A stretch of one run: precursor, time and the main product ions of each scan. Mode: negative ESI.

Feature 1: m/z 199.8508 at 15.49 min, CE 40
mass/charge: 199.8512; 99.9256; 162.8400; 164.8366; 155.8092; 92.0843; 80.0029; 110.1474
I(rel): 100; 81; 13; 7; 7; 7; 6; 5

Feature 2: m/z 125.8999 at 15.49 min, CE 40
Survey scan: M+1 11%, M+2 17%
mass/charge: 125.8999; 82.0407; 60.2251; 117.3977; 86.6945; 50.4404; 116.4629; 108.4573
I(rel): 100; 12; 12; 11; 10; 9; 9; 8

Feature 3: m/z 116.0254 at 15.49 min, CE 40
mass/charge: 99.9257
I(rel): 100

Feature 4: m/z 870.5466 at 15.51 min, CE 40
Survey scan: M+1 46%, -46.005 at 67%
mass/charge: 112.9860; 92.0860; 388.0266; 520.3757; 297.0788
I(rel): 100; 67; 26; 24; 23

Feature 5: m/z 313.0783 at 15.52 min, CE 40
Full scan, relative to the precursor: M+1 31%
mass/charge: 91.0217; 93.0012; 92.0843; 74.9901; 115.9207; 213.8580; 66.0087; 133.8206; 72.9155
I(rel): 100; 52; 39; 35; 6; 4; 4; 4; 3

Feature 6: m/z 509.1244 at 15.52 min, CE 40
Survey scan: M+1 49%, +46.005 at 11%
mass/charge: 509.1240; 99.9258; 177.9030; 100.9330; 396.4745; 140.8221; 136.9574; 162.8024; 66.8855
I(rel): 100; 95; 32; 21; 20; 17; 16; 16; 15

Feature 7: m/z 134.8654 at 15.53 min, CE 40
mass/charge: 134.8657; 99.9257
I(rel): 100; 33

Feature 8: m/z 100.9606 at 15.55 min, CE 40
mass/charge: 100.9607; 83.9308
I(rel): 100; 6

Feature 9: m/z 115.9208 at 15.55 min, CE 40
mass/charge: 99.9257; 97.9311
I(rel): 100; 9

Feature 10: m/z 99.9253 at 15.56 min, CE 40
mass/charge: 99.9258; 97.9310; 83.9307
I(rel): 100; 6; 1

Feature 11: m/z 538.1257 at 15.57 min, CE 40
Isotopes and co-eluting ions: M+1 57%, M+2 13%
mass/charge: 92.0823; 99.9258; 118.9243; 443.6693; 244.1459; 85.0183
I(rel): 100; 77; 19; 18; 17; 14

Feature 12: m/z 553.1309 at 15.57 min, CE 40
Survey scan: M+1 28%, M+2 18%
mass/charge: 116.9284; 99.9259; 116.0563; 215.0986; 53.9984
I(rel): 100; 19; 11; 10; 9

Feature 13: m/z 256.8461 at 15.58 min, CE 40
mass/charge: 116.9286; 92.0840; 99.9258
I(rel): 100; 8; 8

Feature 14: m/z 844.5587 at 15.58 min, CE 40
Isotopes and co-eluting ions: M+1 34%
mass/charge: 690.7681; 78.9589; 380.9090; 288.0339; 283.2611; 230.9803; 105.8706; 170.9456; 132.1253; 228.1564; 272.2102; 65.0410
I(rel): 100; 99; 95; 95; 89; 84; 83; 79; 78; 78; 78; 72

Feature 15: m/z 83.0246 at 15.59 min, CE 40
mass/charge: 83.0247; 68.0011; 66.9585
I(rel): 100; 2; 1

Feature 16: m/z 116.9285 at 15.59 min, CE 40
mass/charge: 116.9286; 99.9258; 100.9258; 92.0807; 92.0874
I(rel): 100; 38; 2; 1; 1

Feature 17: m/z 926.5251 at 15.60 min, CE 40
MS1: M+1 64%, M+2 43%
mass/charge: 116.9287; 92.0841; 99.9258
I(rel): 100; 18; 8

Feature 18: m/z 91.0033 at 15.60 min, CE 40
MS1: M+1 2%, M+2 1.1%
mass/charge: 65.0139
I(rel): 100

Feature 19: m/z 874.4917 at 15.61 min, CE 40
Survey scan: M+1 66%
mass/charge: 116.9286; 99.9259
I(rel): 100; 5

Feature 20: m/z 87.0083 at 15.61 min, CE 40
mass/charge: 87.0084; 61.7822; 52.6746; 66.6509; 80.4380
I(rel): 100; 24; 24; 23; 22

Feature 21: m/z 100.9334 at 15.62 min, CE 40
mass/charge: 100.9334; 83.9306
I(rel): 100; 1

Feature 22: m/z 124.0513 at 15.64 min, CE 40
mass/charge: 92.0865; 82.0295; 92.0800; 124.0518; 108.0279; 112.9586; 114.0662; 56.9963
I(rel): 100; 36; 33; 21; 20; 18; 17; 17

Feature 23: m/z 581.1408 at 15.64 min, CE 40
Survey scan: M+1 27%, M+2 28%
mass/charge: 223.0285; 91.0219; 93.0009; 74.9906; 165.0409; 575.6331; 451.4278; 315.1631; 94.0083; 180.1764; 69.9542
I(rel): 100; 44; 24; 14; 13; 11; 11; 11; 11; 10; 10

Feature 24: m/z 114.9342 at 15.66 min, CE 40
mass/charge: 114.9342; 97.9311
I(rel): 100; 32

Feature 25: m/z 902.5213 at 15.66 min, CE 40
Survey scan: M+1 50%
mass/charge: 116.9286; 99.9259
I(rel): 100; 8

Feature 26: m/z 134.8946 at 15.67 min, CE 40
mass/charge: 134.8947; 99.9257
I(rel): 100; 8

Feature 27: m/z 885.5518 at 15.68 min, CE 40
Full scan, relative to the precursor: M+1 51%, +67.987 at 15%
mass/charge: 885.5450; 78.9588; 283.2650; 518.5506; 307.7017; 111.0560
I(rel): 100; 58; 58; 28; 27; 24

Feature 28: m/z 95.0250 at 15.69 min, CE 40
mass/charge: 95.0249; 79.9571; 68.0138; 92.0861; 77.0195
I(rel): 100; 89; 28; 20; 14

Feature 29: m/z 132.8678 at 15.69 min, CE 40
mass/charge: 132.8679; 106.0409; 65.0139; 91.0300; 92.0839; 67.0295; 115.9212; 92.0386; 71.9017
I(rel): 100; 2; 2; 2; 1; 1; 1; 1; 1

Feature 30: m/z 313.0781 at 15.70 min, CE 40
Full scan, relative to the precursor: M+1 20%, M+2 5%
mass/charge: 91.0218; 93.0010; 74.9901; 92.0826; 59.9662; 100.9335; 84.0986
I(rel): 100; 50; 45; 17; 4; 3; 3

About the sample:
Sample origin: Canis lupus familiaris
Mass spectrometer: Thermo Q Exactive Orbitrap
Preparation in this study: Serum (100 µL) precipitated with 8:1:1 acetonitrile:methanol:acetone, dried, reconstituted in 0.1% formic acid; reversed-phase C18-PFP UHPLC, Q Exactive Orbitrap, positive and negative ESI separate injections.
Material: serum
This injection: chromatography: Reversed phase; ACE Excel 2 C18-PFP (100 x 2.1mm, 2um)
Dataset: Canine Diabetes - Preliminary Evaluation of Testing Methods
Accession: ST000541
